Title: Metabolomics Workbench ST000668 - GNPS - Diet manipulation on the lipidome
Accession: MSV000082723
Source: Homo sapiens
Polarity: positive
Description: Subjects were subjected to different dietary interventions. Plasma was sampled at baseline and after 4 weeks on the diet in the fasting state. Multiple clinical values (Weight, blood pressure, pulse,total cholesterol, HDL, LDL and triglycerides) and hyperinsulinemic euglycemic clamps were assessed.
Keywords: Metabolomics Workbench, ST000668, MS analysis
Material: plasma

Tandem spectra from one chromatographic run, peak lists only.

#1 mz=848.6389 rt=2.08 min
mz,intensity
133.086,4
143.153,3
177.113,4
263.129,4
327.198,1
338.232,1
353.215,1
397.200,6
411.183,2
415.253,21
417.256,2
451.216,2
473.255,1
531.273,41
531.385,2
532.338,6
548.309,3
548.361,3
557.157,3
576.327,60
576.407,4
579.493,1
597.456,4
612.488,1
614.335,3
614.483,68
615.485,2
616.172,25
616.471,20
618.374,1
631.319,2
631.379,9
631.421,10
635.381,8
676.226,5
848.626,100

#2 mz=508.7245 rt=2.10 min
mz,intensity
88.113,1
147.020,8
165.031,7
175.014,3
215.144,2
223.051,4
241.061,3
244.996,1
254.982,1
271.206,2
279.113,3
321.028,46
335.178,5
347.081,1
377.091,100
379.093,1
381.086,2
433.153,58
437.152,3
489.216,70
491.220,2
493.209,4
503.332,6
506.240,14
506.334,3
506.359,2

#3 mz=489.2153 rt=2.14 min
mz,intensity
133.087,2
147.020,13
147.116,1
165.031,9
175.015,4
177.112,2
195.122,1
223.051,1
239.149,40
241.062,4
244.997,1
254.981,1
321.028,42
377.091,100
381.086,2
421.351,27
433.153,59
437.147,3
438.378,52
489.216,59

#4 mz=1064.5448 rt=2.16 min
mz,intensity
119.085,1
184.072,1
397.200,2
411.179,1
492.340,2
510.354,96
531.272,22
532.336,6
533.339,8
534.279,1
534.340,4
576.329,100
1040.614,27
1064.537,9

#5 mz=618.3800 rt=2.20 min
mz,intensity
88.113,21
119.086,1
146.981,1
327.288,4
443.331,1
473.262,52
482.404,4
531.273,1
532.274,14
532.335,100
618.375,74

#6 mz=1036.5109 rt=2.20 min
mz,intensity
119.085,4
133.064,1
263.126,2
307.116,2
397.198,6
411.178,2
473.262,4
489.213,1
531.272,100
532.275,2
532.336,11
547.268,2
548.298,45
618.375,22
618.475,23
1036.505,32

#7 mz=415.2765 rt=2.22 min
mz,intensity
195.123,16
295.190,1
313.204,8
331.214,8
333.247,2
373.226,1
373.260,2
377.325,15
394.352,9
399.308,100
415.282,5

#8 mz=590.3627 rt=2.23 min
mz,intensity
59.063,23
60.065,2
102.128,1
119.085,7
133.065,3
235.146,2
243.098,1
263.126,13
307.119,4
397.201,12
411.179,5
531.271,100
548.298,4
555.444,1
573.450,3
576.328,92

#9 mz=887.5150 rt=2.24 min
mz,intensity
133.086,1
177.111,2
399.307,48
459.278,2
503.304,16
531.275,2
576.329,1
590.326,4
656.421,1
672.520,16
699.525,2
716.550,100
887.517,3

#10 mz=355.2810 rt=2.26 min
mz,intensity
56.966,1
274.270,4
313.204,21
331.215,17
333.162,3
355.282,100

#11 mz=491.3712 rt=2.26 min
mz,intensity
150.060,1
229.006,2
274.273,2
313.206,22
331.214,23
333.192,1
349.228,3
355.056,1
355.211,2
355.251,6
355.282,100
355.745,1
372.249,1
373.267,8
491.364,2

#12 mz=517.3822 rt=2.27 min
mz,intensity
147.021,3
165.033,4
175.016,2
184.072,5
215.149,2
223.049,2
237.148,11
239.162,5
241.061,6
279.113,3
313.199,2
321.031,41
322.025,3
323.028,3
331.217,5
335.177,3
347.085,4
355.282,25
373.267,3
375.889,2
377.090,100
378.099,6
379.095,8
433.152,58
434.162,4
435.161,10
437.152,5
489.218,93
491.224,10
491.375,4
493.212,7
506.242,25
506.349,3
508.249,3
508.375,73
517.384,42

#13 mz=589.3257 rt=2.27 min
mz,intensity
59.063,24
321.029,3
355.282,2
377.090,9
419.180,2
433.154,6
489.215,11
491.222,1
506.247,2
508.376,7
512.195,2
517.383,7
531.275,2
553.254,100
589.326,81

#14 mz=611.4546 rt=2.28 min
mz,intensity
277.216,5
279.231,15
280.236,4
313.207,5
313.233,3
315.259,4
331.213,6
377.085,3
391.354,3
403.355,6
404.358,3
433.154,3
435.161,2
463.362,3
489.221,7
506.241,3
508.378,5
512.204,3
517.387,6
539.434,2
551.437,9
553.254,73
557.454,12
558.457,4
559.463,5
560.479,3
569.438,3
575.464,26
576.467,9
577.486,12
589.325,100
589.429,27
593.473,21
594.481,10
595.432,21
611.452,3

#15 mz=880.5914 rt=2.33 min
mz,intensity
119.086,9
133.064,4
151.096,11
263.127,3
279.229,5
307.118,3
333.301,6
350.326,16
375.362,3
391.357,7
397.199,8
405.371,5
411.178,5
417.335,3
421.363,3
435.344,8
477.384,3
523.449,2
531.273,100
541.453,4
546.348,2
548.301,51
552.436,5
559.469,39
577.480,66
595.488,48
612.366,2
612.429,5
612.512,17
653.312,2
653.361,3
653.411,18
653.455,24
653.544,97
820.563,2
880.590,18

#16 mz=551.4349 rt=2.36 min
mz,intensity
119.085,3
120.088,1
146.981,4
184.072,3
341.304,8
487.278,32
506.359,4
524.369,47
534.287,5
544.609,1
546.351,100

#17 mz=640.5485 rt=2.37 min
mz,intensity
279.231,3
297.240,1
299.250,1
315.254,2
327.209,1
335.219,1
337.236,4
371.227,15
546.347,2
559.468,2
562.489,2
567.442,2
577.480,5
580.496,3
584.472,68
595.487,1
615.177,1
615.351,1
615.457,100
640.551,25

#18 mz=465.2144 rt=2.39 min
mz,intensity
119.089,37
131.083,19
147.079,3
220.126,26
235.144,37
237.166,4
311.255,100
311.276,24
331.143,40

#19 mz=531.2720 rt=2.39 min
mz,intensity
115.055,2
117.070,4
119.085,100
133.065,19
135.080,2
171.130,1
185.075,1
197.070,1
220.123,5
223.145,4
235.148,13
237.164,2
243.100,1
251.144,1
261.108,2
263.127,5
279.126,2
307.115,3
311.256,16
331.147,8
334.331,2
361.207,1
397.198,6
411.176,4
465.349,1
465.386,3
472.314,2
486.227,1
531.275,57

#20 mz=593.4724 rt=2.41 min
mz,intensity
119.085,2
133.064,2
235.150,2
237.163,2
243.102,1
263.127,10
279.120,2
307.116,3
327.202,3
397.200,10
404.364,1
411.179,7
488.278,2
489.287,5
507.204,1
523.415,3
531.272,100
540.445,29
548.293,5
548.354,15
548.410,1
558.458,7
575.465,3
576.327,38
576.424,2
576.471,6
593.473,23

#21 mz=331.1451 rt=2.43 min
mz,intensity
59.063,1
119.086,8
153.072,6
220.123,29
235.148,21
327.085,16
327.227,100

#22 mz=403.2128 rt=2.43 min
mz,intensity
135.120,3
147.116,4
149.023,5
149.127,5
163.097,6
173.130,8
195.138,6
205.104,2
220.125,27
235.146,33
283.271,10
314.167,11
327.078,30
327.228,100
331.143,9
334.301,3
335.290,21
335.313,3
352.237,8
352.322,48
353.847,8
403.211,28

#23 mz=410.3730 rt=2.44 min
mz,intensity
59.062,33
135.132,3
147.075,11
208.147,3
220.122,37
221.093,3
235.145,35
235.167,10
236.124,32
265.210,4
313.136,4
327.074,18
327.224,100
331.145,28
335.292,4
352.321,33
403.202,17
403.225,26

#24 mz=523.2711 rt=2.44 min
mz,intensity
59.061,8
131.086,3
184.072,50
220.122,17
223.149,10
235.146,34
237.163,6
251.146,4
258.106,4
283.179,6
310.309,2
313.137,4
327.067,3
327.228,22
327.296,3
331.148,29
331.206,5
335.285,4
339.215,2
341.303,24
352.322,8
403.212,22
421.221,3
463.275,3
464.321,4
464.338,2
465.220,14
469.409,2
482.326,32
482.357,2
482.411,10
492.344,9
505.417,4
510.273,6
510.356,100
523.268,9

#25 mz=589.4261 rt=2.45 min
mz,intensity
59.062,4
184.073,4
220.125,2
235.147,4
283.177,1
327.226,4
331.146,6
341.303,4
403.214,4
421.220,1
463.267,1
464.305,2
465.211,2
482.326,5
482.412,1
487.278,1
492.343,2
510.355,21
510.402,1
523.263,1
523.358,3
524.375,2
545.354,2
545.402,100
546.353,3
589.429,27

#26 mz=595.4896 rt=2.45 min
mz,intensity
184.073,2
235.148,2
237.162,1
327.223,3
331.147,4
335.290,2
341.299,3
403.210,1
435.344,1
463.275,1
465.221,1
482.323,2
482.411,1
485.217,2
487.267,2
492.341,3
510.354,21
523.273,2
523.359,5
523.439,1
524.360,2
545.402,100
546.349,6
559.473,3
560.470,3
577.479,5
578.485,1
589.324,13
589.427,48
595.491,1

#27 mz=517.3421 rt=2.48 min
mz,intensity
177.112,2
237.145,1
239.151,3
283.174,29
428.370,5
435.368,2
452.394,5
478.321,1
479.392,10
494.829,1
496.342,4
496.418,60
501.374,100
517.348,9

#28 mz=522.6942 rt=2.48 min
mz,intensity
177.109,1
184.072,3
237.143,2
239.152,1
283.174,22
428.370,3
435.372,2
452.393,5
479.394,9
496.350,5
496.419,59
497.410,1
501.375,100
504.353,2
517.350,16
517.386,8

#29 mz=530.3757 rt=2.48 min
mz,intensity
131.006,1
184.072,5
237.147,3
239.145,2
283.176,20
339.224,1
341.318,2
427.271,1
428.376,5
435.369,3
452.388,4
471.301,11
478.333,1
479.389,10
479.500,1
496.338,1
496.364,2
496.420,59
501.375,100
517.351,22
522.355,11
522.459,3
530.377,43

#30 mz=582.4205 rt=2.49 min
mz,intensity
104.107,1
184.071,15
283.173,7
428.371,3
471.301,12
479.394,5
496.418,22
501.374,38
503.254,9
506.354,5
517.349,8
522.354,5
524.370,100
530.377,29
560.520,1
562.324,56
562.379,2
562.406,1
582.422,15

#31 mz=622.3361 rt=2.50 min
mz,intensity
163.111,1
184.072,4
203.143,3
219.174,100
501.376,2
503.252,1
506.296,2
507.363,1
524.368,12
525.372,24
530.373,2
562.322,5
582.427,1
583.247,1
583.382,67
622.337,21

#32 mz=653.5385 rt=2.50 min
mz,intensity
59.062,19
163.110,1
184.070,5
203.142,2
216.977,2
219.173,69
341.242,1
371.222,3
447.209,2
465.225,1
477.236,3
496.416,2
501.382,3
503.242,4
506.285,6
506.342,2
507.270,1
507.358,3
524.370,15
525.374,36
530.382,1
559.445,2
562.313,13
581.246,5
582.417,2
582.436,2
583.251,2
583.384,100
620.374,3
622.336,90
622.405,11
622.500,2
622.524,2
622.553,2
637.304,8
653.545,36

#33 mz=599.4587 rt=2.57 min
mz,intensity
177.113,3
231.168,2
263.129,6
279.233,6
283.178,3
307.114,3
327.201,44
377.085,2
389.336,3
397.201,3
403.354,9
411.178,4
413.354,2
417.374,2
435.345,3
457.349,96
457.386,2
461.362,7
475.378,5
480.425,4
503.381,4
505.415,3
521.431,4
523.419,15
531.274,60
531.389,5
539.450,4
540.358,6
540.404,2
540.446,100
557.455,40
575.370,2
575.466,28
592.356,2
592.477,12
599.460,33

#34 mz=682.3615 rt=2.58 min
mz,intensity
337.023,6
393.085,7
469.117,5
525.179,25
581.242,76
637.305,60
682.362,100

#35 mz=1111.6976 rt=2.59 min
mz,intensity
525.180,3
546.351,26
581.240,11
637.305,13
682.363,32
724.408,100
1111.701,7

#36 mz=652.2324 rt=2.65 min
mz,intensity
133.085,4
149.023,3
151.096,3
177.112,6
195.122,100
391.286,2
391.342,77
407.088,1
408.368,42
592.481,1
635.288,4

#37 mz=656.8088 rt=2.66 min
mz,intensity
195.122,4
337.024,3
338.027,2
339.029,2
391.341,10
393.087,2
394.090,2
395.092,2
408.367,5
470.121,1
471.122,1
525.179,5
526.184,4
527.185,11
528.189,2
581.242,21
582.246,12
583.248,41
584.251,14
635.291,2
637.305,61
638.307,11
639.311,100
640.315,39
654.330,10
656.809,1

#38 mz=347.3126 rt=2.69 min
mz,intensity
59.063,3
151.096,100
157.014,21

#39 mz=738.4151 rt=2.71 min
mz,intensity
102.092,1
102.128,11
525.178,1
581.241,5
637.302,14
659.280,1
736.079,1
738.420,100

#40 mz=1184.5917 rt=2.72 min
mz,intensity
119.085,2
263.127,1
307.117,1
397.200,4
411.179,2
531.273,100
548.300,8
581.241,1
637.303,13
654.330,4
738.421,12
1184.597,48
